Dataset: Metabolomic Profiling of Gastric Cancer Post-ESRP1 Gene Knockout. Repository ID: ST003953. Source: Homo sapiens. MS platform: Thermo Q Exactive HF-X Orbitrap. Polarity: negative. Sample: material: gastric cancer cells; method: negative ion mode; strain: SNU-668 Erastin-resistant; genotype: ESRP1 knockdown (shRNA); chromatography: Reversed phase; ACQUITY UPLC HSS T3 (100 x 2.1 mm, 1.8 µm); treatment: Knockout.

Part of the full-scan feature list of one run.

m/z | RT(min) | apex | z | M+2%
830.5911 | 7.31 | 6.0e5 | - | -
153.9030 | 7.31 | 3.8e5 | - | -
279.9201 | 7.31 | 3.6e6 | - | -
281.9170 | 7.31 | 1.7e6 | - | -
847.5797 | 7.31 | 1.2e6 | - | -
224.8261 | 7.31 | 8.1e5 | - | -
124.9233 | 7.31 | 8.0e5 | - | -
298.9072 | 7.32 | 3.3e6 | - | -
820.5621 | 7.32 | 2.7e6 | 1 | 41
175.9679 | 7.32 | 2.3e6 | - | -
233.9271 | 7.32 | 2.1e6 | - | -
163.9553 | 7.32 | 2.0e6 | - | -
319.8176 | 7.32 | 1.2e6 | - | -
245.7521 | 7.32 | 1.1e6 | - | -
256.8356 | 7.32 | 1.1e6 | - | -
168.9369 | 7.32 | 1.1e6 | - | -
212.0050 | 7.32 | 1.0e6 | - | -
321.8139 | 7.32 | 8.7e5 | - | -
107.9928 | 7.32 | 7.9e5 | - | -
126.9213 | 7.32 | 6.9e5 | - | -
258.8326 | 7.32 | 6.7e5 | - | -
239.7600 | 7.33 | 3.3e6 | - | -
213.9504 | 7.33 | 3.0e6 | - | -
203.7986 | 7.33 | 2.6e6 | - | -
297.9111 | 7.33 | 1.9e6 | - | -
316.7068 | 7.33 | 1.8e6 | - | -
212.9431 | 7.33 | 1.6e6 | - | -
170.8472 | 7.33 | 1.6e6 | - | -
309.7896 | 7.33 | 7.8e5 | - | -
175.8391 | 7.34 | 3.6e6 | - | -
173.8418 | 7.34 | 3.4e6 | - | -
151.8732 | 7.34 | 2.9e6 | - | -
330.8902 | 7.34 | 2.4e6 | - | -
398.7476 | 7.34 | 1.7e6 | - | -
300.8308 | 7.34 | 1.5e6 | - | -
283.8547 | 7.34 | 1.5e6 | - | -
184.9717 | 7.34 | 1.5e6 | - | -
178.8330 | 7.34 | 1.5e6 | - | -
166.8324 | 7.34 | 1.4e6 | - | -
222.8818 | 7.34 | 1.3e6 | - | -
177.8361 | 7.34 | 1.0e6 | - | -
381.8251 | 7.34 | 1.0e6 | - | -
206.9078 | 7.35 | 3.8e6 | - | -
255.8363 | 7.35 | 3.2e6 | - | -
399.7910 | 7.35 | 2.5e6 | - | -
401.7883 | 7.35 | 2.4e6 | - | -
337.8162 | 7.35 | 2.3e6 | - | -
354.8064 | 7.35 | 2.3e6 | - | -
397.7938 | 7.35 | 2.1e6 | - | -
339.8132 | 7.35 | 2.0e6 | - | -
322.7992 | 7.35 | 1.6e6 | - | -
353.7849 | 7.35 | 1.5e6 | - | -
293.7834 | 7.35 | 1.2e6 | - | -
305.8096 | 7.35 | 9.2e5 | - | -
210.9022 | 7.35 | 9.0e5 | - | -
94.9300 | 7.35 | 3.7e6 | - | -
257.8333 | 7.35 | 3.3e6 | - | -
96.9271 | 7.35 | 3.1e6 | - | -
158.8459 | 7.35 | 2.4e6 | - | -
184.8797 | 7.35 | 2.4e6 | - | -
388.7189 | 7.35 | 2.3e6 | - | -
371.7757 | 7.35 | 2.1e6 | - | -
297.7779 | 7.35 | 1.9e6 | - | -
353.7535 | 7.35 | 1.5e6 | - | -
203.8551 | 7.35 | 1.3e6 | - | -
326.7911 | 7.35 | 1.3e6 | - | -
185.9231 | 7.35 | 1.2e6 | - | -
136.9364 | 7.35 | 1.2e6 | - | -
256.8956 | 7.35 | 1.2e6 | - | -
469.7625 | 7.35 | 9.4e5 | - | -
403.7857 | 7.35 | 8.2e5 | - | -
246.8732 | 7.35 | 8.1e5 | - | -
373.7730 | 7.36 | 3.8e6 | - | -
201.8576 | 7.36 | 3.7e6 | - | -
336.7950 | 7.36 | 3.5e6 | - | -
292.7991 | 7.36 | 3.4e6 | 1 | 98
284.7676 | 7.36 | 3.0e6 | - | -
386.7219 | 7.36 | 2.3e6 | - | -
351.7560 | 7.36 | 2.3e6 | - | -
357.7793 | 7.36 | 2.3e6 | - | -
341.7899 | 7.36 | 2.2e6 | - | -
355.7821 | 7.36 | 2.1e6 | - | -
157.8703 | 7.36 | 2.0e6 | - | -
356.8036 | 7.36 | 1.9e6 | - | -
376.6930 | 7.36 | 1.8e6 | - | -
310.7704 | 7.36 | 1.7e6 | - | -
390.7162 | 7.36 | 1.5e6 | - | -
352.8085 | 7.36 | 1.4e6 | - | -
356.7828 | 7.36 | 1.4e6 | - | -
355.8071 | 7.36 | 1.3e6 | - | -
353.7421 | 7.36 | 1.1e6 | - | -
232.8111 | 7.36 | 9.8e5 | - | -
344.7569 | 7.37 | 3.4e6 | - | -
331.7612 | 7.37 | 3.4e6 | - | -
208.9049 | 7.37 | 3.0e6 | - | -
435.7124 | 7.37 | 2.9e6 | - | -
339.7928 | 7.37 | 2.6e6 | - | -
410.7114 | 7.37 | 2.4e6 | - | -
405.7204 | 7.37 | 1.9e6 | - | -
380.6873 | 7.37 | 1.9e6 | - | -
